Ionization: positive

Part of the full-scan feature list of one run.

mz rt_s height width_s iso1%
626.357 250 1.5e4 1 -
928.047 250 1.4e4 1 -
631.886 250 5.2e4 2 87
639.390 250 5.0e4 2 -
631.718 250 5.0e4 2 125
631.396 250 4.6e4 2 -
753.865 250 4.1e4 2 -
752.672 250 4.1e4 2 -
744.062 250 4.1e4 2 -
550.484 250 4.1e4 2 -
753.661 250 3.9e4 2 -
549.772 250 3.6e4 2 -
544.192 250 3.5e4 2 -
631.570 250 3.5e4 2 -
761.478 250 3.4e4 2 -
550.627 250 3.1e4 2 -
937.569 250 3.0e4 2 -
761.671 250 3.0e4 2 -
754.067 250 2.9e4 2 -
936.577 250 2.8e4 2 -
947.336 250 2.6e4 2 76
556.347 250 2.4e4 2 -
544.337 250 2.3e4 2 -
746.052 250 2.3e4 3 -
545.044 250 2.3e4 1 -
637.394 250 2.3e4 2 -
550.067 250 2.2e4 2 -
639.718 250 2.2e4 2 107
762.873 250 2.2e4 2 -
629.211 250 2.0e4 1 -
551.464 250 1.7e4 2 -
632.881 250 1.6e4 2 -
548.920 250 1.5e4 2 -
949.813 250 1.4e4 1 -
938.809 250 1.4e4 1 -
255.942 250 1.1e4 4 -
646.561 250 5.4e4 2 -
556.917 250 4.1e4 2 -
762.471 250 3.9e4 2 -
762.668 250 3.6e4 2 59
639.070 250 3.5e4 2 -
549.918 250 3.5e4 3 -
556.069 250 3.5e4 2 -
771.269 250 3.4e4 2 -
637.903 250 3.2e4 2 177
770.279 250 3.0e4 2 -
632.713 250 2.9e4 2 -
770.484 250 2.9e4 2 -
553.771 250 2.8e4 2 -
642.717 250 2.8e4 2 60
947.584 250 2.8e4 2 -
547.334 250 2.7e4 4 -
556.627 250 2.7e4 2 -
642.073 250 2.6e4 2 -
948.573 250 2.5e4 2 73
635.387 250 2.5e4 4 124
958.341 250 2.4e4 2 -
557.621 250 2.4e4 2 -
959.582 250 2.3e4 2 64
762.267 250 2.3e4 2 -
958.593 250 2.3e4 2 -
551.049 250 2.3e4 2 -
771.074 250 2.2e4 2 -
644.739 250 2.1e4 2 -
635.072 250 2.1e4 2 -
780.479 250 2.0e4 2 -
770.685 250 2.0e4 2 -
551.332 250 1.9e4 2 -
553.921 250 1.8e4 1 -
636.568 250 1.7e4 1 -
553.070 250 1.7e4 1 -
549.072 250 1.6e4 1 -
649.873 250 1.1e4 2 127
644.907 251 4.5e4 2 88
556.772 251 4.4e4 2 -
652.903 251 3.5e4 3 112
653.730 251 3.5e4 2 134
562.495 251 3.2e4 2 -
563.202 251 3.1e4 2 -
562.353 251 3.0e4 2 -
556.203 251 3.0e4 2 -
780.276 251 3.0e4 2 -
646.896 251 3.0e4 2 66
646.395 251 3.0e4 2 165
771.471 251 2.9e4 2 72
654.724 251 2.7e4 2 -
562.639 251 2.6e4 2 -
563.767 251 2.6e4 2 -
771.675 251 2.5e4 2 -
653.579 251 2.5e4 2 63
969.343 251 2.4e4 2 70
779.086 251 2.4e4 2 -
635.555 251 2.4e4 2 -
561.782 251 2.3e4 2 -
551.195 251 2.3e4 2 -
969.598 251 2.3e4 2 -
970.588 251 2.3e4 1 59
561.642 251 2.3e4 1 -
959.828 251 2.2e4 2 -
560.769 251 2.1e4 2 -
562.777 251 1.9e4 2 -
656.739 251 1.8e4 2 -
647.720 251 1.8e4 2 -
556.487 251 1.6e4 2 -
565.623 251 1.5e4 1 -
647.076 251 1.5e4 2 -
552.925 251 1.4e4 1 -
970.340 251 1.4e4 1 142
660.411 251 4.9e4 2 76
652.245 251 4.4e4 2 84
568.783 251 4.3e4 2 -
659.582 251 4.3e4 2 50
653.897 251 3.9e4 2 81
660.244 251 3.8e4 2 122
569.348 251 3.7e4 2 -
568.637 251 3.7e4 2 -
659.749 251 3.6e4 2 60
568.930 251 3.4e4 2 -
779.285 251 2.9e4 2 -
652.077 251 2.9e4 2 130
780.081 251 2.8e4 2 -
569.633 251 2.6e4 3 -
559.923 251 2.5e4 2 -
789.086 251 2.4e4 2 -
567.935 251 2.3e4 2 -
781.071 251 2.3e4 2 -
563.911 251 2.2e4 2 -
650.229 251 2.2e4 2 -
788.093 251 2.2e4 2 -
568.226 251 2.2e4 1 -
981.590 251 2.2e4 2 -
787.891 251 2.1e4 2 -
570.200 251 2.1e4 1 -
657.726 251 2.1e4 1 -
561.930 251 2.0e4 2 -
568.499 251 2.0e4 2 -
662.229 251 1.9e4 2 -
576.481 251 1.9e4 2 -
980.352 251 1.9e4 2 -
656.907 251 1.9e4 2 -
574.235 251 1.9e4 2 -
779.879 251 1.8e4 2 -
981.846 251 1.8e4 2 -
991.359 251 1.7e4 2 -
571.781 251 1.7e4 2 -
781.268 251 1.7e4 2 -
788.685 251 1.6e4 2 -
789.285 251 1.6e4 1 -
557.342 251 1.5e4 2 -
566.772 251 1.4e4 1 -
657.082 251 1.3e4 1 -
570.623 251 1.2e4 1 -
667.741 251 4.9e4 2 43
574.933 251 4.1e4 2 -
667.910 251 3.9e4 2 48
661.233 251 3.8e4 2 62
575.781 251 3.7e4 2 -
667.093 251 3.5e4 2 72
575.639 251 3.5e4 2 -
575.076 251 3.4e4 2 -
581.929 251 3.3e4 2 -
668.087 251 3.1e4 2 -
668.576 251 2.8e4 2 65
668.738 251 2.7e4 2 46
788.885 251 2.6e4 2 -
574.785 251 2.4e4 2 -
570.059 251 2.3e4 2 -
578.780 251 2.3e4 1 -
797.692 251 2.3e4 2 -
797.885 251 2.2e4 2 55
572.638 251 2.0e4 2 -
563.345 251 2.0e4 2 -
576.628 251 1.9e4 1 -
569.778 251 1.9e4 2 -
992.852 251 1.9e4 2 -
796.896 251 1.8e4 2 -
571.931 251 1.8e4 2 -
572.780 251 1.7e4 2 -
576.349 251 1.6e4 2 -
664.733 251 1.6e4 1 -
991.615 251 1.6e4 2 -
566.204 251 1.5e4 1 -
797.494 251 1.5e4 2 -
797.094 251 1.4e4 2 -
664.905 251 1.4e4 1 -
664.089 251 1.3e4 2 -
572.496 251 1.3e4 1 -
665.085 251 1.3e4 2 -
580.511 251 1.3e4 1 -
578.630 251 1.2e4 1 -
658.378 251 1.2e4 1 -
574.083 251 1.2e4 1 -
576.775 251 1.1e4 1 -
675.090 252 3.5e4 2 47
581.221 252 2.9e4 2 -
587.796 252 2.9e4 2 -
588.364 252 2.8e4 2 -
587.656 252 2.8e4 2 -
581.787 252 2.8e4 2 -
581.363 252 2.8e4 2 -
